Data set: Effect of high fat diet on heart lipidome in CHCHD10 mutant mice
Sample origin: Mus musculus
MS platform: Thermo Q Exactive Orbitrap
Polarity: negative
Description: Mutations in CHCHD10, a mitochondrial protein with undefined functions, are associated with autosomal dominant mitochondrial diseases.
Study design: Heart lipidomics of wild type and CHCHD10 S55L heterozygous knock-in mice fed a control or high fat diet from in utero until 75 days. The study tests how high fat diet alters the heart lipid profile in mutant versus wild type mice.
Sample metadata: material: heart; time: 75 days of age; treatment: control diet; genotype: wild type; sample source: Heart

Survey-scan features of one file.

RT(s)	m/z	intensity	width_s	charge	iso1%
1083	1575.1196	2.2e5	7	-	-
1083	888.5292	6.5e4	8	-	-
1084	691.0014	3.6e5	80	-	-
1084	1014.5660	2.1e5	7	-	-
1084	1501.0981	1.9e5	8	-	-
1084	1538.0576	1.4e5	7	1	102
1085	777.5386	3.3e5	9	-	-
1085	473.2823	1.4e5	13	-	-
1085	1475.0737	8.4e4	13	-	-
1086	904.5679	1.8e5	6	-	-
1086	815.5040	1.1e5	8	-	-
1086	842.5297	1.0e5	8	-	-
1086	853.5362	9.6e4	6	-	-
1086	798.6065	9.2e4	8	-	-
1086	992.5732	7.9e4	8	-	-
1087	791.5068	6.0e5	6	-	-
1087	1514.0543	3.5e5	6	1	111
1087	850.5967	1.8e5	10	1	81
1087	1434.0760	1.5e5	5	-	-
1087	807.4900	1.4e5	6	-	-
1087	1470.0319	1.2e5	7	-	-
1087	695.9960	1.1e5	9	-	-
1087	297.1524	1.1e5	8	-	-
1088	1446.0333	5.1e5	7	1	121
1088	1524.0981	3.5e5	9	1	108
1088	785.5089	2.5e5	7	-	-
1088	827.5629	2.1e5	11	-	-
1088	1496.0478	1.5e5	9	-	-
1088	231.9312	1.3e5	14	-	-
1089	723.5829	1.7e5	8	-	-
1089	860.5374	1.5e5	10	-	-
1089	909.5977	1.5e5	6	-	-
1089	1480.0736	1.5e5	5	-	-
1089	1443.1142	1.4e5	6	-	-
1089	1466.9718	1.4e5	13	-	-
1089	233.1541	1.0e5	15	-	-
1089	907.6255	9.7e4	6	-	-
1089	914.5387	9.6e4	5	-	-
1091	1472.0483	5.7e5	7	1	73
1091	1572.1217	2.4e5	7	1	80
1091	1471.0359	1.5e5	3	-	-
1091	728.5246	1.2e5	8	-	-
1091	1469.1301	1.1e5	6	-	-
1091	690.0047	1.1e5	11	-	-
1091	1231.7201	1.1e5	9	-	-
1091	863.5317	8.7e4	6	-	-
1092	866.5929	6.3e5	10	1	71
1092	816.5161	6.2e5	10	1	64
1092	862.5972	6.1e5	18	1	40
1092	672.4976	3.0e5	10	-	-
1092	1237.7795	2.5e5	9	-	-
1092	908.5182	1.5e5	7	-	-
1093	1551.1205	3.1e5	8	1	62
1093	1506.0907	2.9e5	11	1	96
1093	1598.1411	1.7e5	7	-	-
1094	862.5585	3.5e5	13	-	-
1094	934.6478	3.2e5	9	-	-
1094	1498.0686	2.9e5	9	1	100
1094	1279.8269	2.2e5	7	-	-
1095	804.4760	6.2e5	13	1	52
1095	803.9785	3.4e5	5	-	-
1095	888.5363	2.5e5	8	-	-
1095	856.5532	1.1e5	7	-	-
1096	1534.1172	5.9e5	9	-	-
1096	824.5795	2.9e5	8	-	-
1096	765.5673	2.7e5	7	-	-
1096	928.5939	2.2e5	6	-	-
1096	792.5852	1.3e5	10	-	-
1096	201.2720	9.8e4	8	-	-
1097	1335.1167	3.7e5	8	1	64
1097	934.5352	2.5e5	9	1	37
1097	674.4562	1.7e5	9	-	-
1099	1558.1205	6.6e5	8	1	88
1099	843.5862	4.7e5	9	-	-
1099	1532.1049	3.3e5	11	1	95
1099	201.3974	3.1e5	10	-	-
1100	796.5800	3.8e5	10	-	-
1100	1385.1302	3.3e5	6	-	-
1100	853.9218	2.5e5	7	-	-
1100	207.2571	2.1e5	8	-	-
1100	619.5648	1.9e5	6	-	-
1100	766.5718	1.1e5	8	-	-
1101	864.6120	4.9e5	11	1	58
1101	854.4339	2.4e5	6	-	-
1101	1266.9843	1.9e5	8	-	-
1101	564.5035	1.0e5	8	-	-
1102	568.4939	4.0e5	8	-	-
1102	855.2463	3.8e5	8	1	60
1102	701.5131	2.4e5	8	-	-
1103	1281.7349	5.9e5	11	1	71
1103	213.9015	3.9e5	9	-	-
1103	914.5871	3.4e5	7	-	-
1103	897.5975	2.9e5	10	-	-
1103	840.6042	2.5e5	11	-	-
1103	853.9562	2.0e5	6	-	-
1103	213.7761	1.6e5	6	-	-
1103	214.1525	6.7e4	6	-	-
1104	770.5718	4.2e5	7	-	-
1104	913.5820	3.5e5	10	-	-
1104	938.5524	2.5e5	7	-	-
